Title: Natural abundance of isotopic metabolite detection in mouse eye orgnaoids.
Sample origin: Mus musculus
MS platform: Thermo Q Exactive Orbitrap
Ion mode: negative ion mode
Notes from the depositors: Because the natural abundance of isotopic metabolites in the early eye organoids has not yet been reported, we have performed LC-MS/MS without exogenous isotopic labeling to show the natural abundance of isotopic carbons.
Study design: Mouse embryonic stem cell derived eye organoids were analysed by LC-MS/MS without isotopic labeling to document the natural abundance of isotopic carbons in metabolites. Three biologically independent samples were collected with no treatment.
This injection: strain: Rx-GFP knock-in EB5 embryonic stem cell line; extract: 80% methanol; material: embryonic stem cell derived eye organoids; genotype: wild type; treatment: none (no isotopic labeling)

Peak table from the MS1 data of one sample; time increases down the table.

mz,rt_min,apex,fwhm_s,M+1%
178.815,5.79,6.5e4,19,-
87.046,5.81,3.6e5,24,-
138.875,5.81,5.2e4,22,-
142.917,5.81,5.2e4,10,-
88.936,5.84,9.4e4,12,-
134.895,5.87,4.1e5,16,-
197.808,5.87,1.9e5,9,-
195.811,5.87,1.6e5,7,-
136.892,5.87,1.2e5,16,-
199.805,5.87,1.0e5,7,-
194.046,5.90,1.3e5,24,-
132.868,5.90,7.9e4,17,-
263.044,5.90,7.7e4,12,-
92.929,5.93,4.5e5,11,-
160.842,5.93,3.6e5,14,-
162.839,5.96,3.4e5,14,4
203.052,5.99,9.0e4,16,-
155.911,5.99,8.9e4,12,14
136.877,5.99,4.9e4,21,-
201.055,6.02,3.2e5,16,-
60.017,6.05,3.7e5,9,-
91.051,6.08,6.5e5,12,-
106.041,6.08,1.0e5,10,-
90.048,6.08,6.7e4,16,-
61.020,6.13,1.9e5,10,-
91.051,6.19,7.9e5,7,-
74.025,6.19,3.1e5,10,-
89.002,6.22,2.1e5,10,-
89.022,6.25,5.5e5,27,-
119.035,6.25,3.3e5,37,-
61.020,6.25,2.3e5,24,-
102.057,6.25,2.1e5,37,-
85.030,6.25,1.8e5,32,-
89.044,6.25,1.3e5,10,-
130.082,6.25,7.7e4,39,-
116.063,6.25,7.5e4,39,-
151.061,6.25,5.1e4,34,-
129.893,6.27,2.7e5,47,-
221.053,6.27,2.2e5,34,-
208.934,6.27,2.0e5,29,-
279.039,6.27,1.9e5,32,-
176.981,6.27,1.6e5,78,-
190.037,6.27,1.6e5,30,-
524.299,6.27,1.2e5,8,-
210.932,6.27,8.7e4,29,-
522.284,6.27,7.8e4,8,-
130.091,6.27,7.5e4,32,-
223.050,6.27,7.4e4,32,-
227.202,6.27,6.5e4,27,-
195.088,6.27,6.4e4,20,-
198.954,6.27,5.4e4,30,-
74.025,6.30,3.5e5,15,-
88.936,6.30,1.1e5,29,-
130.051,6.30,1.0e5,17,-
178.978,6.30,7.4e4,65,-
107.046,6.30,6.6e4,24,-
76.032,6.30,4.9e4,27,-
89.015,6.33,1.1e5,12,-
599.321,6.33,7.7e4,10,-
98.968,6.33,7.4e4,64,-
89.034,6.36,1.2e5,12,-
89.016,6.36,8.6e4,23,-
173.004,6.36,5.1e4,35,-
116.067,6.36,5.0e4,41,-
135.031,6.39,5.3e5,30,-
251.078,6.39,2.0e5,37,15
89.001,6.39,1.9e5,7,-
597.305,6.39,1.9e5,10,33
171.008,6.39,5.3e4,30,-
202.108,6.39,5.3e4,20,-
281.036,6.41,6.8e4,27,-
89.114,6.47,1.1e5,25,-
89.034,6.47,1.1e5,18,-
74.025,6.53,2.5e5,17,-
287.055,6.53,9.2e4,37,-
89.002,6.55,3.5e5,12,-
411.108,6.55,2.2e5,30,18
89.001,6.58,2.4e5,12,-
148.044,6.58,5.1e4,62,-
89.970,6.61,5.4e5,22,-
130.061,6.61,1.7e5,8,-
578.259,6.61,8.1e4,10,-
89.036,6.61,6.7e4,15,-
89.003,6.72,4.2e5,13,-
89.970,6.78,5.9e5,10,-
839.509,6.78,5.1e4,12,-
837.349,6.81,1.2e5,31,25
729.341,6.81,5.4e4,40,-
641.000,6.83,5.0e4,33,-
89.048,6.89,5.5e5,18,4
838.014,6.89,1.4e5,40,46
410.985,6.89,1.2e5,28,-
326.487,6.89,7.1e4,26,-
514.660,6.89,6.4e4,12,-
694.672,6.92,2.1e5,30,-
498.324,6.92,2.0e5,45,-
89.035,6.92,1.3e5,7,-
838.679,6.92,9.8e4,43,33
552.658,6.92,9.0e4,33,-
500.987,6.92,8.5e4,40,-
444.656,6.92,8.5e4,28,-
515.326,6.92,8.2e4,25,-
658.668,6.92,7.5e4,41,-
516.658,6.92,7.3e4,43,92
466.984,6.92,7.3e4,22,-
385.482,6.92,6.2e4,30,-
425.657,6.92,5.8e4,15,-
731.337,6.92,5.5e4,18,-
698.665,6.92,5.1e4,22,-
837.016,6.94,9.6e4,25,-
302.981,6.94,7.7e4,23,-
480.657,6.94,7.1e4,17,-
732.004,6.94,6.2e4,17,-
488.492,6.97,8.6e4,27,-
481.988,6.97,7.6e4,20,-
657.336,6.97,6.8e4,8,-
482.654,6.97,6.5e4,8,-
513.995,6.97,6.2e4,18,-
434.491,6.97,6.1e4,28,-
766.010,6.97,5.0e4,22,-
359.978,6.97,4.9e4,23,-
89.047,7.00,6.4e5,15,-
89.002,7.00,5.8e5,17,-
73.030,7.00,4.5e5,59,-
498.990,7.00,2.5e5,25,15
332.478,7.00,1.2e5,23,-
551.993,7.00,8.1e4,30,-
677.005,7.00,6.5e4,44,-
252.973,7.00,6.4e4,38,-
176.953,7.00,5.7e4,25,-
197.973,7.03,7.0e5,48,-
123.949,7.03,3.6e5,42,-
74.940,7.03,3.0e5,40,-
106.923,7.03,2.3e5,47,-
515.992,7.03,1.6e5,27,41
461.991,7.03,1.6e5,22,-
460.992,7.03,1.5e5,30,-
91.967,7.03,1.4e5,35,-
836.014,7.03,1.2e5,23,-
411.983,7.03,1.0e5,27,-
427.654,7.03,1.0e5,27,-
840.011,7.03,9.7e4,46,-
692.674,7.03,8.9e4,22,-
496.993,7.03,8.4e4,32,-
110.917,7.03,7.9e4,42,-
679.001,7.03,7.9e4,17,-
426.323,7.03,7.9e4,27,-
496.328,7.03,7.4e4,17,-
640.335,7.03,6.4e4,25,-
146.967,7.03,6.2e4,23,-
785.008,7.03,5.8e4,45,-
487.494,7.03,5.4e4,31,-
695.671,7.03,5.2e4,15,-
783.012,7.03,5.1e4,25,-
144.970,7.06,5.5e5,37,-
356.983,7.06,3.4e5,43,-
695.337,7.06,2.8e5,28,-
357.981,7.06,2.0e5,28,-
463.988,7.06,1.8e5,27,-
696.003,7.06,1.8e5,40,-
428.319,7.06,1.2e5,20,-
305.977,7.06,1.2e5,27,-
426.988,7.06,1.1e5,23,-
839.346,7.06,9.6e4,20,-
553.324,7.06,7.6e4,22,-
660.000,7.06,6.9e4,17,-
642.331,7.06,6.8e4,16,-
623.999,7.06,6.8e4,22,-
641.665,7.06,6.7e4,26,-
446.653,7.06,6.1e4,30,-
692.008,7.06,5.9e4,31,-
501.653,7.06,5.9e4,33,-
429.651,7.06,5.6e4,13,-
837.515,7.06,5.6e4,23,-
89.970,7.08,9.1e5,23,-
329.483,7.08,4.9e5,38,-
328.484,7.08,4.5e5,27,-
301.983,7.08,3.8e5,27,-
330.481,7.08,3.5e5,43,-
125.946,7.08,3.5e5,38,-
355.984,7.08,3.5e5,27,-
248.979,7.08,3.4e5,28,-
354.986,7.08,3.2e5,28,-
409.986,7.08,2.8e5,25,-
303.980,7.08,2.8e5,28,-
331.480,7.08,2.7e5,27,-
462.989,7.08,2.7e5,32,-
382.486,7.08,2.2e5,18,-
327.486,7.08,2.1e5,28,-
500.321,7.08,2.0e5,17,-
694.006,7.08,2.0e5,30,-
497.658,7.08,2.0e5,32,-
250.976,7.08,2.0e5,27,-
499.656,7.08,1.9e5,27,-
464.986,7.08,1.9e5,28,36
246.982,7.08,1.8e5,43,-
299.985,7.08,1.8e5,23,-
696.669,7.08,1.8e5,15,-
407.989,7.08,1.7e5,27,-
659.334,7.08,1.7e5,7,-
